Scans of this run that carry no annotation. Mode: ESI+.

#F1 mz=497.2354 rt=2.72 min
1) 495.2405;1000
2) 497.2385;652
3) 437.2378;104
4) 428.0829;32
5) 159.0793;24
6) 398.9962;20

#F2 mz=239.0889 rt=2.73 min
1) 239.0898;1000
2) 87.1055;124
3) 134.9053;75
4) 171.9131;67
5) 215.0226;67
6) 178.1337;65
7) 184.0651;65
8) 214.9321;65
9) 156.9618;62
10) 187.0961;62
11) 223.0639;62
12) 233.0582;62
13) 136.0877;59
14) 223.0190;59

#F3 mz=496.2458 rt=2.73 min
1) 496.2444;1000
2) 437.2370;696
3) 438.2368;161
4) 406.6503;82
5) 362.1652;72
6) 332.9507;63
7) 323.0564;58
8) 200.0300;56
9) 248.9570;56
10) 493.7813;55
11) 391.1778;53
12) 338.0089;52
13) 211.0126;50
14) 287.1434;50

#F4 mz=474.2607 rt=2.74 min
1) 459.2801;1000
2) 133.0861;570
3) 89.0596;541
4) 177.1116;195
5) 460.2826;186
6) 221.1449;82
7) 131.0704;73
8) 103.0422;68
9) 415.2516;50
10) 175.0925;49
11) 353.2224;47
12) 265.1609;45
13) 222.1435;39
14) 472.2508;37

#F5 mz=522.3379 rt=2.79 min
1) 503.3063;1000
2) 520.3323;810
3) 89.0598;443
4) 133.0858;407
5) 504.3112;224
6) 177.1129;183
7) 221.1385;52
8) 522.3367;40
9) 90.0637;33
10) 265.1631;33
11) 134.0871;30
12) 87.0433;30
13) 505.3127;30
14) 415.2539;29

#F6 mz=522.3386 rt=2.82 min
1) 503.3082;1000
2) 520.3342;948
3) 133.0855;615
4) 89.0600;502
5) 504.3096;272
6) 177.1121;227
7) 221.1360;81
8) 265.1670;61
9) 522.3420;58
10) 87.0458;51
11) 459.2780;42
12) 505.3136;39
13) 327.2033;32
14) 178.1127;30

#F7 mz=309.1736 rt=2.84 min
1) 309.1777;1000
2) 223.0732;144
3) 226.1138;121
4) 222.1201;118
5) 288.1737;118
6) 86.1014;97
7) 113.0710;97
8) 177.0530;97
9) 237.0856;97
10) 88.0713;94
11) 167.0891;88
12) 205.0607;88
13) 202.8644;85
14) 203.0305;85

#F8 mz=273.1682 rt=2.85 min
1) 273.1687;1000
2) 271.1523;159
3) 193.0500;107
4) 164.9929;93
5) 112.0502;90
6) 243.8660;90
7) 137.0872;87
8) 249.1173;87
9) 247.0461;78
10) 229.0816;75
11) 137.0460;72
12) 217.0768;72
13) 228.9237;72
14) 112.9931;70

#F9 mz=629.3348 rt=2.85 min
1) 629.3345;1000
2) 611.3237;294
3) 235.0777;97
4) 627.3348;95
5) 529.2598;84
6) 269.8680;75
7) 567.0811;75
8) 392.8447;73
9) 274.1140;69
10) 331.1124;69
11) 530.2120;69
12) 323.1071;66
13) 382.0722;62
14) 561.4453;62

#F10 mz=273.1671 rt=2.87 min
1) 273.1701;1000
2) 146.0928;88
3) 216.8909;70
4) 256.0849;55
5) 256.1324;55
6) 156.0979;53
7) 164.0804;53
8) 203.0415;45
9) 269.0601;45

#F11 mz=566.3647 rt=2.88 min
1) 564.3588;1000
2) 547.3325;648
3) 133.0854;273
4) 89.0596;239
5) 548.3367;173
6) 177.1123;141
7) 566.3661;55
8) 221.1381;36
9) 549.3400;31
10) 87.0430;26
11) 503.3073;25
12) 265.1639;25
13) 309.1906;22
14) 134.0892;20

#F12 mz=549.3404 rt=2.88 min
1) 547.3331;1000
2) 133.0858;719
3) 89.0594;634
4) 177.1124;473
5) 221.1371;180
6) 265.1650;100
7) 309.1904;70
8) 353.2155;65
9) 503.3033;49
10) 134.0894;43
11) 549.3414;42
12) 283.1784;41
13) 131.0702;37
14) 87.0438;33

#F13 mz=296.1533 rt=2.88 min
1) 296.1531;1000
2) 294.1622;129
3) 209.1019;118
4) 149.1038;104
5) 144.0757;101
6) 273.1741;92
7) 132.9957;89
8) 198.0864;80
9) 235.9630;80
10) 293.1465;80
11) 291.0534;78
12) 121.0905;75
13) 221.1904;75
14) 242.1089;75

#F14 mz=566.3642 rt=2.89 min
1) 564.3591;1000
2) 547.3328;654
3) 133.0860;413
4) 89.0599;367
5) 177.1121;134
6) 548.3363;113
7) 221.1383;61
8) 566.3643;44
9) 134.0894;43
10) 549.3359;36
11) 87.0441;32
12) 265.1660;23
13) 131.0715;20

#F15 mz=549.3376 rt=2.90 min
1) 89.0597;1000
2) 547.3322;995
3) 133.0854;829
4) 177.1113;558
5) 221.1389;128
6) 134.0886;88
7) 397.2469;77
8) 503.3014;73
9) 265.1638;65
10) 459.2831;61
11) 353.2190;60
12) 178.1136;44
13) 87.0467;42
14) 441.2680;38

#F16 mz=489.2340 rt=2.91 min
1) 489.2301;1000
2) 255.1023;271
3) 113.0699;135
4) 223.0794;99
5) 471.2313;83
6) 147.1223;82
7) 315.1309;76
8) 256.1053;68
9) 107.0501;65
10) 338.1537;65
11) 472.2031;61
12) 269.1311;58
13) 297.1132;58
14) 326.0106;58

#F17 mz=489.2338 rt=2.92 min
1) 489.2371;1000
2) 255.1062;187
3) 130.0977;140
4) 223.0750;118
5) 113.0724;114
6) 129.1185;114
7) 156.0795;88
8) 297.1067;88
9) 375.0477;85
10) 341.6581;83
11) 144.0812;76
12) 215.0980;71
13) 473.3316;69
14) 93.0718;66

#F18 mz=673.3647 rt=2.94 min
1) 673.3596;1000
2) 591.3509;245
3) 671.3513;210
4) 629.3047;188
5) 281.0950;169
6) 655.3448;169
7) 181.0538;134
8) 289.0145;124
9) 129.1412;121
10) 133.0876;118
11) 403.8039;118
12) 251.0766;108
13) 382.2297;108
14) 189.0515;102

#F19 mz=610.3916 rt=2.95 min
1) 608.3853;1000
2) 591.3594;430
3) 89.0596;353
4) 133.0855;322
5) 177.1123;147
6) 592.3586;143
7) 610.3879;57
8) 87.0453;50
9) 593.3642;31
10) 134.0888;26
11) 309.1884;24
12) 131.0724;23
13) 221.1392;20

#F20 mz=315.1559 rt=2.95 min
1) 315.1565;1000
2) 207.0553;115
3) 293.1436;104
4) 234.0756;78
5) 232.1294;62
6) 205.0863;59
7) 251.0850;51
8) 233.0702;47
9) 189.0488;45
10) 277.0921;45
11) 271.1223;38
12) 313.0672;37
13) 161.0660;36
14) 176.0770;35

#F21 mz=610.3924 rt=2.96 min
1) 608.3851;1000
2) 591.3602;409
3) 89.0601;212
4) 133.0856;211
5) 592.3649;113
6) 610.3956;95
7) 177.1115;93
8) 593.3680;44
9) 221.1370;31
10) 134.0885;25
11) 265.1696;24
12) 87.0448;21
13) 309.1929;21

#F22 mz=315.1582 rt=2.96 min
1) 315.1566;1000
2) 89.0598;187
3) 293.1420;175
4) 207.0509;133
5) 133.0883;109
6) 233.0681;90
7) 251.0803;78
8) 133.0684;68
9) 285.1670;68
10) 219.0969;66
11) 175.0991;62
12) 199.1252;62
13) 177.1059;61
14) 303.0942;59

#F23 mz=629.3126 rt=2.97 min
1) 627.3200;1000
2) 629.3187;621
3) 569.3147;131
4) 570.3185;81
5) 203.1131;48
6) 365.1423;47
7) 571.3154;40
8) 201.1682;39
9) 473.7021;39
10) 369.1301;36
11) 458.8146;35
12) 626.3835;34
13) 177.1038;32
14) 392.1940;31

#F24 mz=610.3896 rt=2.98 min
1) 608.3856;1000
2) 591.3609;525
3) 592.3631;254
4) 177.1130;235
5) 89.0620;226
6) 133.0862;199
7) 134.0882;88
8) 547.3461;79
9) 221.1393;60
10) 593.3647;55
11) 610.3853;52
12) 591.2830;46
13) 327.2054;44
14) 397.2509;40

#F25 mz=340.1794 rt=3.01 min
1) 340.1797;1000
2) 155.0999;39
3) 89.0595;30
4) 166.0904;28
5) 250.1463;17
6) 87.0440;17
7) 142.0621;16
8) 132.0789;16
9) 305.1659;16
10) 329.1873;14
11) 164.0772;14
12) 133.0885;14
13) 177.1146;14
14) 289.1635;14

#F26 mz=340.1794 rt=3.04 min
1) 340.1797;1000
2) 337.6664;39
3) 177.1182;36
4) 101.0653;30
5) 135.1087;26
6) 102.0704;23
7) 111.0411;22
8) 128.9527;22
9) 130.0630;22
10) 134.0876;22
11) 166.0909;22
12) 337.1700;22
13) 109.0752;21
14) 247.1624;21

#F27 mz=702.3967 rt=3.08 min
1) 702.3954;1000
2) 586.6446;17
3) 699.3097;16

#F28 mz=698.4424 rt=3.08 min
1) 696.4370;1000
2) 89.0593;261
3) 133.0854;249
4) 679.4132;224
5) 698.4443;128
6) 680.4153;97
7) 177.1117;55
8) 131.0710;48
9) 87.0429;38
10) 309.1945;27
11) 696.3326;24

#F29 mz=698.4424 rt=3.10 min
1) 696.4405;1000
2) 133.0856;333
3) 89.0599;271
4) 679.4113;202
5) 177.1150;122
6) 698.4406;120
7) 680.4138;67
8) 265.1664;49
9) 565.8180;25
10) 365.6521;25
11) 485.2957;23
12) 397.2540;22
13) 607.7018;22
14) 399.2550;22

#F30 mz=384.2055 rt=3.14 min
1) 384.2041;1000
2) 133.0861;105
3) 89.0580;83
4) 188.1049;71
5) 166.0907;62
6) 210.1158;42
7) 177.1143;39
8) 382.2052;26
9) 221.1435;24
10) 373.7119;20
11) 144.0788;19
12) 216.0887;16
13) 254.1577;16
14) 239.1552;15

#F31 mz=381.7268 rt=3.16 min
1) 89.0591;1000
2) 133.0851;722
3) 166.0903;556
4) 373.2170;532
5) 144.0766;388
6) 177.1118;345
7) 188.1017;218
8) 178.1149;181
9) 122.0668;138
10) 232.1317;136
11) 199.1259;134
12) 243.1609;131
13) 221.1334;129
14) 254.1393;116

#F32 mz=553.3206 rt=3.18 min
1) 553.3189;1000
2) 551.3022;621
3) 177.1143;227
4) 415.3533;129
5) 532.2673;126
6) 462.6986;113
7) 292.1004;101
8) 550.2529;98
9) 281.1430;90
10) 434.7709;90
11) 189.1631;88
12) 252.0405;88
13) 289.0547;88
14) 255.1494;85

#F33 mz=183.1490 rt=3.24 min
1) 183.1475;1000
2) 156.1367;970
3) 159.9680;435
4) 141.9573;310
5) 85.0649;203
6) 155.9739;131
7) 177.9821;103
8) 170.0679;97
9) 90.9544;91
10) 113.9634;83
11) 180.0793;70
12) 125.9619;60
13) 97.9682;56
14) 111.0537;56

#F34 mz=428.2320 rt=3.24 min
1) 428.2318;1000
2) 89.0599;135
3) 417.2381;117
4) 144.0766;97
5) 133.0873;86
6) 188.1067;78
7) 254.1433;76
8) 166.0929;72
9) 425.7257;69
10) 177.1122;62
11) 417.7472;56
12) 210.1186;49
13) 232.1284;30
14) 375.2055;29

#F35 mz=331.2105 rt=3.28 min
1) 331.2108;1000
2) 329.1921;126
3) 307.1125;67
4) 178.0751;65
5) 205.1277;65
6) 319.0935;65
7) 215.0905;59
8) 235.9045;59
9) 313.1619;55
10) 301.9028;54
11) 168.8658;52
12) 239.1031;49
13) 120.0735;47
14) 251.1664;44

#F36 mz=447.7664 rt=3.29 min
1) 89.0595;1000
2) 439.2544;768
3) 133.0846;699
4) 210.1190;231
5) 177.1120;222
6) 232.1313;216
7) 166.0898;206
8) 144.0769;197
9) 439.7557;193
10) 188.1007;177
11) 87.0424;173
12) 436.7777;173
13) 428.7623;112
14) 221.1402;105

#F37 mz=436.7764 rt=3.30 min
1) 89.0600;1000
2) 133.0857;898
3) 177.1127;692
4) 221.1397;277
5) 428.2662;207
6) 155.0980;171
7) 210.1180;150
8) 80.0546;131
9) 134.0869;128
10) 87.0454;127
11) 166.0914;127
12) 144.0766;102
13) 124.0859;92
14) 243.1546;88

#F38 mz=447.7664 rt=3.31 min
1) 133.0851;1000
2) 89.0600;924
3) 439.2562;881
4) 144.0777;463
5) 177.1114;446
6) 188.1036;366
7) 166.0886;322
8) 221.1406;252
9) 298.1730;243
10) 265.1627;230
11) 436.7744;228
12) 232.1316;218
13) 428.2598;218
14) 276.1562;203

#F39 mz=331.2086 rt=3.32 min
1) 331.2087;1000
2) 329.1906;116
3) 120.0371;38
4) 123.0806;33
5) 145.0236;30
6) 234.9781;23
7) 310.1698;23
8) 230.1151;22
9) 312.2038;22
10) 201.0903;20
11) 294.2312;20
12) 200.0400;18
13) 285.0587;17
14) 286.1005;17

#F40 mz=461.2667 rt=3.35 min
1) 133.0851;1000
2) 89.0596;845
3) 177.1125;604
4) 188.1046;283
5) 166.0904;233
6) 199.1278;186
7) 243.1515;167
8) 144.0771;163
9) 210.1145;163
10) 232.1314;125
11) 155.0960;124
12) 221.1428;116
13) 450.2813;114
14) 178.1138;104

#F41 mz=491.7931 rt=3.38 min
1) 133.0842;1000
2) 89.0600;868
3) 177.1129;781
4) 483.2777;611
5) 188.1042;557
6) 254.1462;471
7) 210.1168;448
8) 483.7859;407
9) 232.1309;363
10) 480.8031;252
11) 484.2861;238
12) 491.7859;213
13) 166.0912;198
14) 472.2928;194

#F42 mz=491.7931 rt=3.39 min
1) 89.0593;1000
2) 133.0856;819
3) 483.2796;519
4) 483.7830;483
5) 210.1175;467
6) 177.1131;385
7) 188.1038;327
8) 166.0881;319
9) 193.0506;293
10) 491.7951;261
11) 276.1570;209
12) 472.2924;209
13) 254.1408;202
14) 144.0788;186

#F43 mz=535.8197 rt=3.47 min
1) 527.3068;1000
2) 535.8192;722
3) 133.0859;617
4) 89.0592;510
5) 177.1115;475
6) 193.0490;418
7) 527.8046;355
8) 524.8262;299
9) 166.0896;288
10) 232.1272;264
11) 210.1152;255
12) 525.3275;252
13) 254.1438;249
14) 243.1540;194

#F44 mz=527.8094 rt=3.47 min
1) 133.0865;1000
2) 89.0609;911
3) 177.1115;337
4) 166.0889;324
5) 210.1189;268
6) 188.1042;251
7) 221.1363;207
8) 232.1292;187
9) 265.1657;172
10) 199.1207;161
11) 80.0543;135
12) 168.1071;96
13) 230.1566;96
14) 309.1841;92

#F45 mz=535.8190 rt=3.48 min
1) 133.0874;1000
2) 89.0601;738
3) 177.1099;547
4) 527.3055;474
5) 210.1136;345
6) 254.1438;328
7) 524.8363;317
8) 188.1006;279
9) 193.0517;264
10) 221.1362;199
11) 131.0725;167
12) 527.7964;152
13) 519.2568;137
14) 232.1344;135

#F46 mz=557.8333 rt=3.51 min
1) 557.8301;1000
2) 89.0592;922
3) 549.3184;896
4) 133.0850;845
5) 177.1119;741
6) 549.8187;403
7) 547.3527;366
8) 166.0901;357
9) 546.8398;332
10) 221.1390;304
11) 210.1138;275
12) 550.3232;267
13) 232.1311;252
14) 298.1674;228

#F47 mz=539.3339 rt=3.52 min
1) 89.0597;1000
2) 133.0856;711
3) 177.1132;530
4) 87.0456;326
5) 155.0987;293
6) 243.1522;276
7) 199.1260;214
8) 265.1635;156
9) 80.0544;133
10) 124.0777;121
11) 178.1152;112
12) 212.1353;108
13) 131.0720;96
14) 353.2100;96

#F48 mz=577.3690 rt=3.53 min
1) 133.0856;1000
2) 89.0605;890
3) 571.3318;664
4) 568.8573;632
5) 177.1117;551
6) 569.3588;400
7) 193.0496;307
8) 166.0919;295
9) 221.1398;248
10) 563.2672;224
11) 210.1164;191
12) 237.0770;189
13) 571.8345;183
14) 276.1578;179

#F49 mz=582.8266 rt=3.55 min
1) 582.8244;1000
2) 579.8415;579
3) 133.0872;503
4) 89.0598;278
5) 580.3096;228
6) 188.1042;225
7) 571.3387;220
8) 193.0483;206
9) 177.1133;177
10) 166.0889;154
11) 276.1547;147
12) 581.3151;144
13) 571.8511;136
14) 580.8468;124

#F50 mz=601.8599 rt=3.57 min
1) 601.8576;1000
2) 89.0596;801
3) 133.0858;801
4) 593.3475;531
5) 593.8406;394
6) 591.3649;347
7) 177.1108;316
8) 599.3731;313
9) 599.8873;243
10) 276.1529;226
11) 590.8716;217
12) 188.1038;202
13) 166.0918;195
14) 210.1146;151

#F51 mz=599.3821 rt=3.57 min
1) 133.0850;1000
2) 177.1133;860
3) 593.3487;797
4) 89.0609;711
5) 591.3718;491
6) 599.3835;446
7) 590.8677;376
8) 166.0880;284
9) 593.8503;272
10) 254.1461;265
11) 232.1319;222
12) 594.3434;207
13) 144.0799;166
14) 219.1217;166

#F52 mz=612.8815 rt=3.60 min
1) 89.0598;1000
2) 133.0855;679
3) 177.1141;282
4) 221.1415;243
5) 210.1170;182
6) 243.1505;181
7) 188.1033;165
8) 232.1295;164
9) 611.3478;143
10) 611.3187;142
11) 166.0900;129
12) 296.1948;117
13) 124.0807;110
14) 593.3450;103

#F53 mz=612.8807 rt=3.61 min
1) 89.0593;1000
2) 133.0854;864
3) 611.3315;595
4) 177.1083;339
5) 221.1338;249
6) 243.1532;235
7) 124.0810;215
8) 144.0738;213
9) 117.0924;210
10) 178.1163;186
11) 166.0834;181
12) 87.0425;179
13) 593.3285;170
14) 526.2860;149

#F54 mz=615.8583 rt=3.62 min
1) 133.0856;1000
2) 89.0601;748
3) 210.1168;302
4) 177.1126;295
5) 188.1048;269
6) 221.1343;212
7) 232.1276;208
8) 166.0915;198
9) 227.9234;149
10) 287.9476;145
11) 265.1676;130
12) 134.0920;124
13) 540.0004;118
14) 413.9723;116

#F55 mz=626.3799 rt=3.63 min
1) 623.0325;1000
2) 89.0597;195
3) 624.0305;182
4) 133.0853;168
5) 177.1111;162
6) 622.0314;100
7) 541.0057;68
8) 221.1381;67
9) 623.8766;51
10) 155.1006;49
11) 265.1630;47
12) 245.9360;46
13) 624.3726;44
14) 124.0804;39

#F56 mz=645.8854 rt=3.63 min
1) 645.8821;1000
2) 133.0857;742
3) 89.0586;420
4) 643.4082;411
5) 177.1111;298
6) 634.9003;291
7) 637.3716;236
8) 643.9083;183
9) 644.0109;154
10) 276.1589;150
11) 144.0775;149
12) 635.4038;142
13) 221.1373;117
14) 637.8698;115

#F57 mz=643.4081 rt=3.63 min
1) 643.4128;1000
2) 637.3743;974
3) 133.0845;891
4) 634.8928;789
5) 89.0586;497
6) 637.8738;429
7) 635.3979;349
8) 177.1138;321
9) 638.3760;282
10) 144.0779;228
11) 117.0906;221
12) 87.0401;205
13) 615.3516;205
14) 166.0926;199

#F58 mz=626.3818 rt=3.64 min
1) 623.0319;1000
2) 624.0350;271
3) 133.0856;144
4) 89.0601;107
5) 247.9323;90
6) 177.1125;67
7) 221.1361;53
8) 246.9207;43
9) 541.0019;39
10) 289.9473;38
11) 622.0306;37
12) 245.9371;35
13) 542.0042;34
14) 199.1245;33

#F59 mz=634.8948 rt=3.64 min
1) 89.0597;1000
2) 133.0851;478
3) 177.1139;320
4) 166.0900;280
5) 243.1474;258
6) 221.1397;254
7) 144.0785;161
8) 265.1663;148
9) 634.8921;142
10) 212.1327;136
11) 111.0722;117
12) 134.0885;109
13) 295.6919;107
14) 633.3623;101

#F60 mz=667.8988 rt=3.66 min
1) 667.9006;1000
2) 89.0604;511
3) 656.9067;409
4) 659.3924;340
5) 133.0875;334
6) 193.0520;284
7) 665.9205;252
8) 177.1109;248
9) 166.0931;209
10) 665.4263;205
11) 237.0780;187
12) 657.4145;181
13) 210.1161;108
14) 659.8817;106

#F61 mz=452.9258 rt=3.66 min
1) 133.0843;1000
2) 254.1447;807
3) 188.0978;724
4) 89.0593;652
5) 144.0776;575
6) 131.0689;481
7) 287.1524;370
8) 432.3418;315
9) 177.1125;304
10) 167.0943;298
11) 271.1369;293
12) 210.1309;271
13) 196.1031;254
14) 269.1376;249

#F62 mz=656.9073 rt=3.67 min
1) 133.0857;1000
2) 89.0581;740
3) 221.1350;365
4) 177.1113;342
5) 230.1515;302
6) 655.3486;254
7) 166.0897;192
8) 254.1431;192
9) 131.0715;190
10) 232.1313;169
11) 87.0429;154
12) 265.1697;142
13) 102.0710;133
14) 210.1140;129

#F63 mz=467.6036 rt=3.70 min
1) 133.0849;1000
2) 177.1128;477
3) 89.0603;435
4) 166.0898;247
5) 124.0814;216
6) 144.0749;194
7) 87.0482;150
8) 134.0876;137
9) 90.0663;135
10) 361.2699;135
11) 221.1437;126
12) 309.1842;121
13) 313.2237;115
14) 233.1587;104

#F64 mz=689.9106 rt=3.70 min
1) 133.0852;1000
2) 177.1108;938
3) 221.1406;914
4) 175.1016;781
5) 689.9186;719
6) 681.4048;664
7) 678.9075;617
8) 687.4305;531
9) 682.3938;469
10) 316.1306;297
11) 89.0613;289
12) 155.0686;289
13) 155.0992;289
14) 686.5114;281

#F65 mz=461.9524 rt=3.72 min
1) 133.0856;1000
2) 177.1111;645
3) 89.0596;373
4) 124.0824;325
5) 221.1364;238
6) 155.0994;237
7) 146.0913;229
8) 80.0555;216
9) 168.1071;166
10) 102.0692;156
11) 87.0424;136
12) 178.1136;108
13) 90.0622;90
14) 142.0889;87

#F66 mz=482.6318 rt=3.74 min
1) 133.0855;1000
2) 89.0597;991
3) 177.1135;503
4) 221.1400;405
5) 166.0951;344
6) 155.0935;341
7) 124.0824;301
8) 243.1502;248
9) 102.0675;224
10) 144.0735;175
11) 232.1275;132
12) 156.0993;129
13) 222.1435;126
14) 279.8201;123

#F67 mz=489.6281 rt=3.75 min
1) 89.0590;1000
2) 133.0861;769
3) 188.1040;306
4) 166.0934;207
5) 168.1042;179
6) 177.1110;149
7) 199.1227;143
8) 393.2134;135
9) 124.0801;113
10) 155.0986;111
11) 210.1186;97
12) 115.0232;93
13) 301.8382;78
14) 206.7830;76

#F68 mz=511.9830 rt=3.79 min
1) 133.0856;1000
2) 89.0608;628
3) 102.0682;518
4) 221.1364;471
5) 80.0558;415
6) 124.0810;415
7) 177.1145;368
8) 188.1018;360
9) 146.0930;216
10) 144.0747;205
11) 232.1250;205
12) 155.0959;175
13) 263.1584;170
14) 265.1577;164

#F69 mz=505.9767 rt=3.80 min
1) 133.0860;1000
2) 155.0997;730
3) 177.1114;620
4) 89.0597;521
5) 199.1269;498
6) 102.0665;312
7) 124.0824;308
8) 87.0505;183
9) 503.2705;162
10) 178.1150;155
11) 146.0927;110
12) 221.1377;108
13) 210.1206;105
14) 257.8142;84

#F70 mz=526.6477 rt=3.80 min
1) 89.0597;1000
2) 177.1117;634
3) 133.0858;564
4) 221.1398;444
5) 144.0788;408
6) 124.0797;366
7) 166.0887;338
8) 188.1028;285
9) 254.1437;262
10) 103.0375;240
11) 131.0685;240
12) 146.0952;224
13) 87.0427;198
14) 210.1157;168

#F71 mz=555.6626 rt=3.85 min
1) 133.0841;1000
2) 188.1032;882
3) 89.0598;849
4) 177.1156;725
5) 166.0892;521
6) 210.1205;433
7) 265.1599;371
8) 221.1391;308
9) 232.1292;292
10) 243.1484;275
11) 144.0772;252
12) 146.0937;243
13) 555.6604;197
14) 120.0741;177

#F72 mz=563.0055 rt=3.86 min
1) 133.0856;1000
2) 89.0584;959
3) 177.1133;506
4) 243.1512;245
5) 87.0423;239
6) 144.0774;230
7) 155.0960;217
8) 102.0695;204
9) 265.1649;195
10) 278.1719;151
11) 168.1154;141
12) 199.1302;141
13) 166.0903;135
14) 503.2906;132

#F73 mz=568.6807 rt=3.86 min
1) 89.0591;1000
2) 177.1147;529
3) 133.0885;426
4) 298.1691;205
5) 199.1209;202
6) 317.7050;148
7) 131.0683;145
8) 188.1015;145
9) 285.8435;139
10) 178.1201;136
11) 252.0946;133
12) 118.0955;118
13) 360.2106;106
14) 568.6773;106

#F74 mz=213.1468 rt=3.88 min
1) 213.1463;1000
2) 131.9320;284
3) 195.1155;106
4) 180.0193;80
5) 210.0810;76
6) 149.9411;71
7) 111.0387;66
8) 125.9914;61
9) 165.0892;57
10) 95.0613;54

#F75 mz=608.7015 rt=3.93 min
1) 133.0847;1000
2) 89.0581;472
3) 199.1273;395
4) 177.1125;380
5) 155.1008;255
6) 124.0839;245
7) 309.1906;182
8) 144.0786;167
9) 241.1349;110
10) 301.1530;105
11) 254.1016;100
12) 219.1285;97
13) 607.0750;97
14) 221.1409;95

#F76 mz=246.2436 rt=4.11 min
1) 246.2446;1000
2) 124.0874;102
3) 203.2218;33
4) 229.2361;32
5) 164.9521;30
6) 216.0326;26
7) 190.9189;25
8) 228.2395;24

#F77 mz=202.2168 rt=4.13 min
1) 202.2181;1000
2) 132.9588;129
3) 150.0927;85

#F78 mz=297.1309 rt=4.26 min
1) 297.1279;1000
2) 237.1078;106
3) 295.1494;106
4) 247.1463;86
5) 293.0719;70
6) 143.0774;68
7) 240.1215;68
8) 274.8809;63
9) 176.1188;61
10) 221.0210;61
11) 279.1523;57
12) 119.0843;54
13) 151.9988;54
14) 135.1194;50

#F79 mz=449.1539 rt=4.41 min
1) 236.0727;1000
2) 254.0834;162
3) 447.3049;161
4) 237.0762;143
5) 447.1872;71
6) 189.0937;46
7) 146.0873;44
8) 445.1008;43
9) 111.1186;42
10) 253.0701;41
11) 244.0740;39
12) 141.9982;38
13) 349.1060;38
14) 447.2641;37

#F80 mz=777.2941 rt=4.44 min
1) 777.2933;1000
2) 773.3370;112
3) 385.0879;90
4) 775.4576;85
5) 182.8872;67
6) 215.0332;67
7) 380.8728;65
8) 333.8662;63
9) 424.0143;63
10) 386.9830;61
11) 574.2668;59
12) 488.0466;58
13) 622.0354;58
14) 301.1728;52

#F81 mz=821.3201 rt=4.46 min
1) 821.3234;1000
2) 193.0511;100
3) 430.1190;87
4) 796.4778;73
5) 199.1249;70
6) 349.1303;70
7) 818.3623;63
8) 723.4437;60
9) 461.1018;58
10) 386.0892;57
11) 395.0230;57
12) 802.7714;57
13) 414.1859;55
14) 237.0893;53

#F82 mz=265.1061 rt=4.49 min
1) 265.1055;1000
2) 263.1637;142
3) 156.9996;94
4) 164.9849;91
5) 83.0065;79
6) 136.0578;79
7) 246.2388;63
8) 189.0801;51

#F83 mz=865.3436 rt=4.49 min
1) 865.3444;1000
2) 386.0923;103
3) 827.5009;93
4) 637.8609;68
5) 133.0838;66
6) 235.1421;61
7) 286.1237;59
8) 385.0927;59
9) 861.3670;57
10) 863.4039;55
11) 422.2638;53
12) 556.5743;53
13) 165.9833;52
14) 218.1035;52

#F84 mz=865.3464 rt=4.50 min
1) 865.3488;1000
2) 815.2597;159
3) 385.0945;127
4) 853.3762;121
5) 420.1533;118
6) 387.0854;98
7) 626.9848;98
8) 800.3819;98
9) 857.7397;95
10) 539.9617;92
11) 862.4113;92
12) 153.1248;90
13) 210.0746;90
14) 430.2451;90

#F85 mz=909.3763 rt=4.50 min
1) 909.3702;1000
2) 385.0987;240
3) 429.1234;139
4) 333.0515;118
5) 562.8770;118
6) 804.6613;112
7) 239.0884;109
8) 411.0439;107
9) 768.0844;107
10) 906.4261;101
11) 859.4736;92
12) 167.0823;89
13) 662.3077;89
14) 553.3188;86

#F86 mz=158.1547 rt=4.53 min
1) 158.1559;1000
2) 109.0939;80
3) 144.0431;78
4) 106.9939;66
5) 114.9264;66
6) 115.9639;61
7) 147.9891;61
8) 116.9775;59
9) 113.9845;56
10) 128.9472;56

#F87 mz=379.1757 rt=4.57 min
1) 379.1719;1000
2) 319.1473;406
3) 177.1283;270
4) 361.2862;187
5) 302.1639;183
6) 344.2580;162
7) 121.1009;118
8) 320.1550;97
9) 261.1504;86
10) 238.1585;84
11) 264.2295;82
12) 377.0153;82
13) 363.2988;78
14) 193.1391;74

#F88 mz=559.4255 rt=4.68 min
1) 117.0893;1000
2) 542.4070;641
3) 233.1750;563
4) 541.3930;516
5) 175.1376;422
6) 450.1479;274
7) 462.1208;274
8) 525.2897;274
9) 497.2275;266
10) 543.4052;266
11) 198.1173;258
12) 291.2194;258
13) 349.2629;258
14) 503.2965;258

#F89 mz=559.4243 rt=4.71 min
1) 117.0922;1000
2) 175.1361;776
3) 541.3958;682
4) 233.1774;467
5) 164.9212;383
6) 367.1448;337
7) 557.2808;308
8) 291.2132;290
9) 552.7773;290
10) 95.0012;280
11) 251.1015;280
12) 407.8971;280
13) 466.2800;262
14) 535.1283;262

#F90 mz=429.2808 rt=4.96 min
1) 429.2802;1000
2) 427.2767;109
3) 127.1085;69
4) 390.1362;61
5) 219.1771;59
6) 125.0947;56
7) 175.0558;56
8) 145.0395;52
9) 407.1455;52
10) 171.0717;50
11) 391.1388;50
12) 231.0227;48
13) 281.1513;48
14) 369.3516;46

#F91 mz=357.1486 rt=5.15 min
1) 357.1473;1000
2) 355.2443;168
3) 177.1295;116
4) 332.1889;114
5) 325.2146;88
6) 190.0392;82
7) 117.0358;71
8) 155.0416;67
9) 342.2495;62
10) 241.1744;60
11) 86.1031;54
12) 355.2801;54
13) 315.8308;52
14) 209.0918;49

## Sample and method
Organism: Homo sapiens
Instrument: maXis
Study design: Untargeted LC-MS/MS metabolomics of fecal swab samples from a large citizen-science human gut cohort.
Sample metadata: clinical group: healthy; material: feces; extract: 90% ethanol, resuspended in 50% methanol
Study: AmericanGut3K dataset
Keywords: Fecal
